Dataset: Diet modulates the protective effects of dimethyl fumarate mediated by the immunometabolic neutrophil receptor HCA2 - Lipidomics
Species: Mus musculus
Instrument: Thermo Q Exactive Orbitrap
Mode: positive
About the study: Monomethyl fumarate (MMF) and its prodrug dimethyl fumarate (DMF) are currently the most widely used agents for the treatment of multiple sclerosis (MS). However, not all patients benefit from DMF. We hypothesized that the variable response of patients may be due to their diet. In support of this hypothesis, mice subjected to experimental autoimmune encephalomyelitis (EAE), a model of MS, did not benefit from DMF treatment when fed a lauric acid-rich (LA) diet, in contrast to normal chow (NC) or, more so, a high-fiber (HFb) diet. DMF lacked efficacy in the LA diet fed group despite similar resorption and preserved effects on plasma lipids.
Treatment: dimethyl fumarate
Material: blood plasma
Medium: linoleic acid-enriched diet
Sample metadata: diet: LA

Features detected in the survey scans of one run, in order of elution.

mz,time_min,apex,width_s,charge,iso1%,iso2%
527.849,0.85,2.6e5,7,1,17,-
892.534,1.19,6.2e6,19,2,121,-
792.933,1.22,1.3e7,12,1,49,-
848.507,1.22,1.3e7,16,2,88,-
751.941,1.22,1.1e7,10,2,120,-
773.954,1.22,1.1e7,10,2,66,-
584.352,1.22,1.1e7,7,-,-,-
673.406,1.22,1.0e7,7,-,-,-
543.984,1.22,1.0e7,6,3,71,-
573.334,1.22,9.6e6,10,-,-,-
437.232,1.22,8.6e6,10,-,-,-
729.928,1.22,8.0e6,14,2,79,-
872.998,1.22,7.4e6,12,2,67,-
558.659,1.22,7.3e6,15,-,-,-
525.284,1.22,7.2e6,10,-,-,-
529.309,1.22,7.0e6,10,3,94,-
895.511,1.22,6.4e6,7,-,-,-
858.973,1.22,6.4e6,15,-,-,-
588.010,1.22,4.6e6,12,-,-,-
732.407,1.22,4.1e6,11,-,-,-
754.420,1.22,2.9e6,17,-,-,-
806.960,1.25,1.3e7,15,2,76,-
828.971,1.25,1.1e7,10,2,81,-
704.881,1.25,9.1e6,12,-,-,-
652.868,1.25,7.9e6,10,-,-,-
481.258,1.25,7.2e6,15,-,-,-
993.526,1.25,6.4e6,10,2,120,-
941.515,1.29,1.3e7,10,2,88,-
1435.751,1.29,1.2e7,10,1,58,-
1287.703,1.29,1.2e7,10,1,91,-
1243.676,1.29,1.1e7,12,1,66,-
971.515,1.29,1.0e7,10,2,80,-
619.306,1.29,1.0e7,10,2,54,-
1479.777,1.29,1.0e7,11,1,68,-
1391.727,1.29,9.7e6,8,1,88,-
935.473,1.29,8.9e6,10,2,127,-
814.946,1.29,8.6e6,12,2,75,-
1259.647,1.29,8.2e6,8,1,92,-
1171.598,1.29,8.2e6,11,-,-,-
630.855,1.29,7.2e6,12,2,71,-
1611.854,1.29,7.1e6,6,-,-,-
1155.626,1.29,6.9e6,13,1,77,-
1567.831,1.29,6.6e6,13,-,-,-
608.843,1.29,4.5e6,15,-,-,-
1067.571,1.29,4.5e6,8,-,-,-
757.355,1.29,3.4e6,11,-,-,-
1303.675,1.31,1.2e7,10,1,70,37
1375.754,1.31,1.2e7,12,1,73,-
1347.703,1.31,1.2e7,8,1,58,-
1199.651,1.31,1.2e7,10,1,76,-
1419.781,1.31,8.7e6,13,1,47,-
1523.804,1.31,8.3e6,10,1,66,-
1215.624,1.31,8.2e6,13,-,-,-
1463.805,1.31,8.2e6,12,1,64,-
589.307,1.31,8.1e6,8,-,-,-
1507.831,1.31,7.4e6,12,1,86,-
963.526,1.31,7.3e6,13,2,115,-
1111.597,1.31,7.1e6,10,-,-,-
850.984,1.31,6.5e6,15,2,89,-
829.434,1.31,5.6e6,10,-,-,-
1127.571,1.31,5.6e6,10,-,-,-
880.985,1.31,5.6e6,13,2,92,-
741.385,1.31,4.8e6,10,-,-,-
1083.547,1.31,4.7e6,11,-,-,-
845.408,1.31,4.5e6,13,-,-,-
859.474,1.31,4.2e6,13,-,-,-
1595.882,1.31,4.0e6,13,-,-,-
1551.857,1.31,3.7e6,15,-,-,-
915.548,1.31,2.2e6,20,-,-,-
749.409,1.35,1.0e7,15,2,46,-
793.434,1.35,8.9e6,15,-,-,-
682.868,1.35,7.2e6,13,2,74,-
660.856,1.35,5.5e6,13,-,-,-
563.984,1.35,4.2e6,10,-,-,-
902.998,1.35,3.5e6,13,-,-,-
337.059,1.39,8.4e6,8,-,-,-
527.658,1.39,5.6e6,11,-,-,-
353.024,1.39,3.3e6,11,-,-,-
321.161,1.39,2.8e6,12,-,-,-
353.034,1.39,2.5e6,8,-,-,-
293.096,1.44,8.8e6,12,-,-,-
331.042,1.44,7.4e6,12,-,-,-
512.982,1.44,2.3e6,9,-,-,-
395.267,1.44,2.3e6,9,-,-,-
513.160,1.44,2.0e6,9,-,-,-
331.051,1.44,1.5e6,12,-,-,-
471.185,1.49,2.0e6,11,-,-,-
346.007,1.49,1.4e6,25,-,-,-
302.017,1.49,1.4e6,30,-,-,-
864.546,1.49,1.1e6,13,2,79,-
561.274,1.49,9.4e5,13,-,-,-
842.533,1.49,9.2e5,16,-,-,-
605.161,1.49,6.2e5,11,-,-,-
427.264,1.54,5.9e6,16,1,22,-
504.168,1.54,5.4e6,10,1,23,32
443.237,1.54,2.3e6,13,-,-,-
467.270,1.54,1.1e6,16,1,25,-
495.149,1.54,1.0e6,10,-,-,-
412.243,1.54,9.3e5,10,-,-,-
798.506,1.54,7.5e5,13,2,60,-
497.146,1.54,7.2e5,10,-,-,-
369.261,1.54,6.0e5,13,-,-,-
821.023,1.54,5.7e5,14,2,74,-
349.015,1.54,4.6e5,31,-,-,-
490.194,1.59,2.5e6,13,1,24,64
512.332,1.59,2.4e6,9,1,30,-
321.240,1.59,9.9e5,7,-,-,-
295.225,1.59,8.6e5,17,-,-,-
335.147,1.59,7.7e5,9,-,-,-
279.092,1.59,6.9e5,7,-,-,-
500.175,1.59,4.6e5,13,-,-,-
641.412,1.59,4.3e5,14,-,-,-
456.329,1.59,4.2e5,9,-,-,-
873.333,1.59,4.1e5,11,-,-,-
776.495,1.59,4.1e5,11,-,-,-
277.214,1.59,3.7e5,19,-,-,-
533.123,1.59,2.5e5,9,-,-,-
501.286,1.61,4.8e6,9,1,33,-
353.227,1.61,2.7e6,13,1,23,-
302.148,1.61,1.4e6,9,1,19,-
289.105,1.61,1.2e6,11,1,22,-
369.201,1.61,1.2e6,11,1,21,-
389.155,1.61,1.0e6,14,-,-,-
536.331,1.61,9.5e5,24,-,-,-
439.275,1.61,7.1e5,11,-,-,-
464.279,1.61,6.4e5,11,-,-,-
871.335,1.61,5.9e5,11,-,-,-
552.326,1.61,5.5e5,9,1,52,-
694.207,1.61,5.3e5,13,-,-,-
405.128,1.61,4.4e5,9,-,-,-
478.194,1.61,4.2e5,9,-,-,-
647.296,1.61,4.1e5,9,-,-,-
771.481,1.61,4.1e5,9,-,-,-
612.061,1.61,2.9e5,14,-,-,-
605.122,1.65,8.2e5,10,1,25,43
589.148,1.65,7.3e5,12,-,-,-
603.125,1.65,6.8e5,10,1,40,-
301.096,1.65,5.6e5,9,-,-,-
625.126,1.65,3.6e5,11,-,-,-
299.054,1.65,2.5e5,18,-,-,-
349.196,1.65,2.3e5,9,-,-,-
904.561,1.65,2.2e5,23,-,-,-
582.196,1.70,3.9e6,10,1,26,83
538.347,1.70,1.8e6,12,1,24,-
316.163,1.70,1.1e6,9,-,-,-
586.190,1.70,1.1e6,10,-,-,-
587.151,1.70,8.3e5,10,-,-,-
303.120,1.70,3.8e5,8,-,-,-
755.314,1.70,3.7e5,10,-,-,-
797.298,1.70,3.6e5,8,-,-,-
756.367,1.70,3.3e5,12,-,-,-
620.170,1.70,3.3e5,13,-,-,-
965.335,1.70,3.0e5,13,-,-,-
786.209,1.70,2.8e5,9,-,-,-
697.445,1.70,2.7e5,16,-,-,-
333.165,1.70,2.7e5,9,-,-,-
641.100,1.70,2.5e5,8,-,-,-
351.011,1.70,2.4e5,16,-,-,-
344.277,1.72,5.4e6,11,1,18,-
425.227,1.72,1.0e6,11,1,19,-
761.322,1.72,7.6e5,13,1,46,57
734.385,1.72,7.3e5,12,1,46,-
753.472,1.72,7.1e5,23,1,54,-
739.340,1.72,4.0e5,15,-,-,-
583.251,1.72,3.9e5,13,-,-,-
618.172,1.72,3.5e5,12,-,-,-
698.025,1.72,3.2e5,35,-,-,-
726.023,1.72,2.6e5,31,-,-,-
358.199,1.76,1.5e6,10,1,22,-
409.253,1.76,1.1e6,11,1,27,-
343.293,1.76,4.1e5,8,-,-,-
792.494,1.76,3.6e5,8,-,-,-
699.122,1.76,3.0e5,10,-,-,-
379.128,1.79,1.3e6,10,1,24,-
403.183,1.79,5.9e5,13,-,-,-
697.125,1.79,4.5e5,11,-,-,-
807.256,1.79,3.7e5,7,-,-,-
695.126,1.79,3.6e5,8,-,-,-
411.269,1.79,3.3e5,18,-,-,-
934.247,1.79,2.7e5,11,-,-,-
367.243,1.79,2.5e5,7,-,-,-
462.256,1.81,6.9e6,13,1,21,4
478.230,1.81,3.5e6,11,1,21,-
674.199,1.81,2.2e6,11,1,29,107
422.264,1.81,1.6e6,10,1,34,-
678.193,1.81,1.3e6,11,1,27,23
879.540,1.81,6.5e5,12,1,51,-
373.271,1.81,4.5e5,9,-,-,-
712.172,1.81,4.2e5,10,-,-,-
636.161,1.81,4.0e5,10,-,-,-
879.064,1.81,3.8e5,18,-,-,-
754.345,1.81,2.8e5,7,-,-,-
949.586,1.81,2.7e5,9,-,-,-
944.603,1.81,2.6e5,22,-,-,-
507.374,1.81,2.4e5,6,-,-,-
453.365,1.81,2.4e5,9,-,-,-
355.261,1.84,7.5e5,9,1,27,-
848.369,1.84,4.8e5,12,1,47,60
596.274,1.84,2.6e5,8,-,-,-
426.318,1.84,2.3e5,8,-,-,-
